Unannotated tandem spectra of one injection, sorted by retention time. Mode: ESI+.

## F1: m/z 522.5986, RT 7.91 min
strong (>30%): 522.5970
medium (5-30%): 103.0397 103.9436 112.0227 113.0601 134.0948 151.0942 151.1480 155.0119 162.0488 184.0719 196.1866 212.7859 221.1446 244.1028 255.2871 270.3102 284.2618 293.3076 294.2854 335.2279 356.2034 380.8350 383.3216 383.3522 409.3608 411.3177 423.2266 459.2996 462.4403 464.4387 482.3645 504.4977 505.4402 515.2924 520.3663

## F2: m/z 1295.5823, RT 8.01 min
strong (>30%): 637.3036 638.3033 654.3312 659.2877
medium (5-30%): 215.1031 283.2540 372.3143 378.2520 454.3120 459.9857 587.4790 635.3472 635.5126 638.4374 639.3132 640.3137 643.5806 654.4172 655.3276 655.3721 656.3442 656.4273 658.8435 659.4328 659.7826 660.2888 661.2972 661.4993 661.5428 662.3175 664.2628 677.3294 745.2672 978.4340 1047.8944 1051.4364

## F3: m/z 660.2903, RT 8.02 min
strong (>30%): 660.2869
medium (5-30%): 98.1063 121.0657 123.1127 133.0851 177.0888 177.1099 177.1417 184.0735 191.1218 192.8459 225.2276 252.2755 259.1891 264.2605 311.1924 319.2705 329.1990 333.2362 341.2669 352.2767 364.2652 365.1649 385.0239 391.2190 397.3684 403.3182 520.5005 521.4996 521.5450 546.3851 562.3674 607.9124 615.5967 645.6292 655.8922

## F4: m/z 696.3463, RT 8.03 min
strong (>30%): 509.4473 581.2468 637.3049 659.2838
medium (5-30%): 133.0655 133.0895 138.0947 184.0694 214.2293 225.0546 265.1723 272.1444 275.1036 295.1146 341.2228 343.1753 350.2594 351.1751 355.1272 368.2100 371.2600 420.3809 421.3228 525.1708 537.3623 552.5441 581.3375 582.2424 602.5724 618.6583 637.4177 638.3067 639.3294 660.3082 663.8270 693.4707

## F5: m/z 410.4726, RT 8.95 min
strong (>30%): 410.4711
medium (5-30%): 113.0559 113.0728 116.9847 138.1392 151.1455 159.0165 165.1965 173.1329 178.1591 183.2331 184.0700 184.0979 186.2191 187.2206 242.2872 257.2249 264.2637 270.3136 301.1381 391.3490 407.7136
weak (<5%): 128.0824 149.0221 158.1929 184.1869 187.0058 189.0173 191.0477 292.2736 345.9687 392.4232

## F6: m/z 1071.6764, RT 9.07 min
strong (>30%): 451.3756 643.2882 644.2888
medium (5-30%): 184.0746 185.0782 194.0127 204.0905 339.2762 367.3336 383.2401 404.3373 439.9087 446.3642 447.3047 447.3548 448.3395 449.4740 451.2962 452.3773 452.4287 452.7205 482.3210 506.2406 520.5128 523.6193 582.3738 645.2971 661.2930 661.3871 671.4548 772.6633 783.4695 783.5550 785.5765 841.4901 1025.5776

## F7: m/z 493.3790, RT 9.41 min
strong (>30%): 405.3290 433.3224 434.3227 451.3301
medium (5-30%): 78.0691 95.0804 151.1505 152.0977 171.1457 176.1459 180.1013 195.1357 197.0815 254.9031 294.3060 297.8185 327.3123 342.3441 349.2710 381.2751 403.2788 405.4253 406.0659 406.3307 407.3298 407.3647 415.3146 429.3684 434.2654 435.3332 442.3887 452.3406 453.3226 456.3354 491.2898 491.6952

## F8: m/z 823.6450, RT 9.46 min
strong (>30%): 184.0728
medium (5-30%): 127.8439 132.0699 164.0155 185.0797 186.0711 191.1190 211.0610 218.1014 219.1212 223.1531 298.1921 312.3118 346.2050 403.1823 405.2605 417.3134 418.1828 419.3177 441.2932 510.5592 513.5740 522.6229 538.5792 756.5652
weak (<5%): 146.9810 202.1049 323.1285 378.2941 434.3640 525.4622 671.1395 761.5491 764.6272 766.4807 823.6355

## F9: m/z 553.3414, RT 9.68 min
strong (>30%): 497.2787 498.2834
medium (5-30%): 254.2922 267.2874 282.3119 416.3514 441.2169 442.2208 492.5446 493.5540 499.2818 511.4017 550.4296 551.6345
weak (<5%): 180.9507 191.9942 207.2382 215.2579 268.2978 272.2957 285.2919 289.1592 417.0261 435.5091 458.4002

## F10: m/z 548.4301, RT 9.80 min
strong (>30%): 282.2776 548.4254
medium (5-30%): 135.0890 150.0993 165.1610 251.1062 263.1635 265.2280 266.2412 267.1581 268.2602 283.2832 284.2600 285.1679 285.2614 308.2198 314.0963 322.1975 326.2886 329.1674 335.2976 358.3080 363.3600 369.3484 405.2891 453.5251 462.3728 469.4650 490.4492 492.5482 502.3979 543.2362 545.3950 546.3751 546.4053 546.5026

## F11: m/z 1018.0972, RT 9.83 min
strong (>30%): 538.5916 539.5962
medium (5-30%): 535.3053 535.4284 537.5763 537.6072 538.6710 539.1746 540.5994
weak (<5%): 184.0737 246.1538 355.2888 465.5105 481.8847 523.5967 535.3479 537.3998 539.6680 539.9803 542.5176 756.5482 880.7240

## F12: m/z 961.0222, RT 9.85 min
strong (>30%): 480.5144 481.5176
medium (5-30%): 184.0728 482.5173 483.3825 510.5490 620.5831
weak (<5%): 401.4487 428.0906 432.2669 466.4416 475.3790 538.5862

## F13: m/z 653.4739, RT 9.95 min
strong (>30%): 264.2669 317.2036 337.2734 653.4781
medium (5-30%): 60.0884 132.0931 133.0842 143.0962 177.1051 205.0494 220.0586 231.1312 242.1970 276.2826 282.2727 282.3085 296.1473 339.2474 369.3560 387.3687 416.2676 480.4769 503.4945 508.3410 511.5774 520.4772 522.2609 525.4137 544.4599 552.5695 575.4780 599.5076 600.5263 616.5357 650.5144 651.4967

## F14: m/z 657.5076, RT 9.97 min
strong (>30%): 657.5054
medium (5-30%): 95.0883 111.0928 124.0853 133.0888 139.1434 155.1033 173.1227 175.1135 176.1171 177.1139 205.1262 277.2084 303.1077 314.1913 321.2028 321.2358 338.2815 370.2772 376.3183 382.4121 385.8794 502.5002 510.5480 512.5624 521.4752 525.4363 527.3746 547.3531 589.6693 636.6566 640.6552 642.8910 654.5301 655.4700 655.6137

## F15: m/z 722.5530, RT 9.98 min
strong (>30%): 184.0731 722.5489
medium (5-30%): 164.0071 172.1196 185.0785 202.0600 239.0854 239.1514 242.0667 243.1162 244.1184 246.1537 260.1695 272.2544 279.3102 293.0115 294.9439 309.2915 407.4087 419.3385 427.3628 458.0736 480.5179 490.3999 490.5012 510.5620 511.5671 538.5189 539.5199 540.8889 594.2532 627.5204 659.6908 681.4769 705.2935 720.5815

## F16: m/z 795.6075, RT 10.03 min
strong (>30%): 184.0733
medium (5-30%): 91.0766 111.1158 155.0117 155.0687 158.1207 164.0109 175.1345 185.0727 211.1453 222.0060 260.1634 269.1170 314.2230 319.1789 319.2641 324.2666 350.2602 388.2963 445.4715 459.2619 510.4853 510.5627 511.5741 526.4802 606.5475 607.5588 608.5461 726.6003 735.5297 738.5188 740.5666 791.6929 792.5397 792.5908 793.8158

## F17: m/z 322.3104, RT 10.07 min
strong (>30%): 322.3106
medium (5-30%): 78.9586 97.0521 97.0776 124.0742 158.9391 172.0364 181.1139 221.1243 222.1897 228.2211 238.1400 259.1225
weak (<5%): 184.0954 201.1176 261.1743 287.2426 298.0590

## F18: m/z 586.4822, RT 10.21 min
strong (>30%): 586.4810
medium (5-30%): 121.0857 133.0865 153.1266 166.0922 177.1130 210.2250 214.0844 214.2123 254.2850 268.2992 286.3132 291.2318 293.2809 295.2756 297.3080 319.1328 320.2773 360.3577 361.3546 407.3412 432.3708 445.3920 478.5008 492.5115 510.5439 525.5458 529.4171 529.4492 538.5024 541.4262 545.3601 568.5798 584.4574 584.5109 584.6128

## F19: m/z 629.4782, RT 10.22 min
strong (>30%): 317.2163 629.4775
medium (5-30%): 112.1220 133.0868 161.1348 166.0542 166.0952 179.0898 180.1580 195.1392 242.8570 254.2698 265.1704 268.2413 269.2450 297.2765 311.2550 313.2919 314.3015 319.2224 332.1611 332.2516 339.2916 354.3354 357.0758 373.2462 383.3428 389.3400 465.2892 489.3945 511.5640 589.4296 610.2211 624.2857 627.5281 627.6519

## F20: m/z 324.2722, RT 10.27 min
strong (>30%): 324.2709
medium (5-30%): 99.0133 106.0743 109.0615 126.0391 136.9504 196.1088 251.1314 277.1189 282.3149 305.1909
weak (<5%): 112.0229 161.0939 169.1105 171.0834 173.0520 184.9756 200.9653 202.0799 219.1717 263.1213 306.1497 318.8947 322.2650

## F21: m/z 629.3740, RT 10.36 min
strong (>30%): 629.3740
medium (5-30%): 317.2072
weak (<5%): 115.0833 137.1343 161.1243 163.1389 193.0838 197.2240 257.0692 264.1996 313.2744 314.2729 325.1335 338.2816 339.2987 362.3150 366.3390 373.2386 390.3398 399.2141 407.3692 413.2800 466.5355 485.3604 486.8242 489.1382 494.4102 497.2730 510.5541 553.3828 558.4914 575.5043 614.3167 626.5969 626.6722 627.5713

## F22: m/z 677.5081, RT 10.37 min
strong (>30%): 677.5087
medium (5-30%): 119.0904 125.0993 127.1441 165.1071 177.1553 184.0739 189.0887 210.8855 230.1410 264.2709 286.3137 294.3064 301.2177 333.1318 378.2798 380.2773 384.8806 396.4150 402.2382 417.9808 466.5318 467.5324 510.5708 511.5459 524.5711 538.9453 572.4825 590.4886 615.4692 616.5536 616.5877 616.7628 618.5585 675.4842 675.5899

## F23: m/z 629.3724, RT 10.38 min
strong (>30%): 629.3706
weak (<5%): 139.1431 162.0537 177.1195 181.0842 235.1154 255.2266 255.2838 263.2305 264.2645 277.1416 292.1510 307.1869 309.2738 313.2730 317.2032 317.2563 323.2715 328.0783 347.3119 349.2297 355.0692 366.3300 400.3537 439.2330 447.4319 466.5204 497.2829 511.5716 553.3300 554.3451 569.4366 620.5632 626.6836 627.4800 627.6642

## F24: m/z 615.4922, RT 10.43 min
strong (>30%): 321.2385 615.4903
medium (5-30%): 123.1011 124.0867 149.1354 166.0956 208.0848 227.0260 248.2025 274.1801 286.3083 309.0522 318.2419 322.2399 330.2045 349.1947 423.4044 467.5471 557.4423 592.5069 605.5546 613.5517 613.6390
weak (<5%): 121.1002 131.0639 167.0916 169.1173 209.1356 211.1988 293.2992 303.2787 331.2058 335.2589 501.3791 560.5187 612.4662

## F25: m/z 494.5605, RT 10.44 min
strong (>30%): 494.5634
medium (5-30%): 97.0730 124.0845 137.1008 155.0231 165.1573 199.1002 207.1826 226.2480 237.1854 240.2319 242.2800 252.2713 256.2552 270.3099 271.2847 273.1705 279.2855 284.2985 286.3151 297.2134 351.2257 357.1287 358.1361 371.2545 397.3649 422.3961 446.4634 447.2744 450.4961 455.3016 463.4949 467.2936 477.5263 478.4941 492.5443

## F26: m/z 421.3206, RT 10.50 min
strong (>30%): 421.3207
medium (5-30%): 108.0549 113.0645 136.1143 137.0853 149.0222 153.0480 158.9616 165.1302 172.1694 195.0581 196.1116 207.1009 208.0889 209.0362 211.0877 216.9189 224.0899 230.1710 239.1993 240.2426 243.2498 252.2697 278.1291 282.9800 293.2432 322.1366 341.0141 374.2771 375.1006 403.3125 404.3086
weak (<5%): 111.1304 170.9664 337.2730 373.3049

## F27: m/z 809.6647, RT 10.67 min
strong (>30%): 184.0736 809.6750
medium (5-30%): 112.9250 125.1347 134.1041 146.9826 184.1060 192.0437 207.9966 241.2140 256.1391 274.1718 307.2117 311.2945 338.2812 362.2725 389.3170 403.1112 418.3078 464.3361 466.5378 481.5749 507.4445 526.3275 538.5974 617.4879 625.5047 627.5248 700.8507 746.9073 750.5242 750.6985 751.5390 770.7914 771.6819 807.6331

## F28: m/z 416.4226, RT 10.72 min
strong (>30%): 416.4232
medium (5-30%): 109.0964 137.1314 153.0496 162.1243 193.0084 257.0777 258.2774 281.0363 303.2172 325.2683 371.2402 373.2054 401.2603
weak (<5%): 254.2363 402.7269 410.9177

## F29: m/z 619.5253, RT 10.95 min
strong (>30%): 619.5220
medium (5-30%): 109.0965 117.0533 124.0889 133.0789 147.0725 153.0796 160.1086 176.0586 222.1387 225.1857 236.1986 247.1992 248.2128 257.2087 264.2690 271.2138 275.1991 283.2804 290.2107 291.2411 296.3106 299.3155 303.2834 338.3376 341.2997 475.3348 538.5884 560.4982 561.5107 570.0436 616.4055 616.5668 617.4650 617.5295 617.5938

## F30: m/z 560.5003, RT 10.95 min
strong (>30%): 560.5007
medium (5-30%): 124.0846 132.0973 249.1846 256.2659 280.2555 333.2723 390.0794 557.5844 558.5554
weak (<5%): 152.0827 209.1191 217.1923 237.1037 238.1669 243.1748 275.2057 296.0882 298.2950 304.2534 307.3191 320.1660 334.2564 372.9047 389.0947 399.2883 417.2159 445.0718 450.6540 491.4651 505.3725 510.4929 519.4377 539.1052 543.5217 546.3662

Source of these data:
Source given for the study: Pseudomonas aeruginosa group
Mass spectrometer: maXis
Material: sputum culture in artificial CF medium
Health: cystic fibrosis
Setting: pH 5.5
Title: WinCF pH Experiments
MassIVE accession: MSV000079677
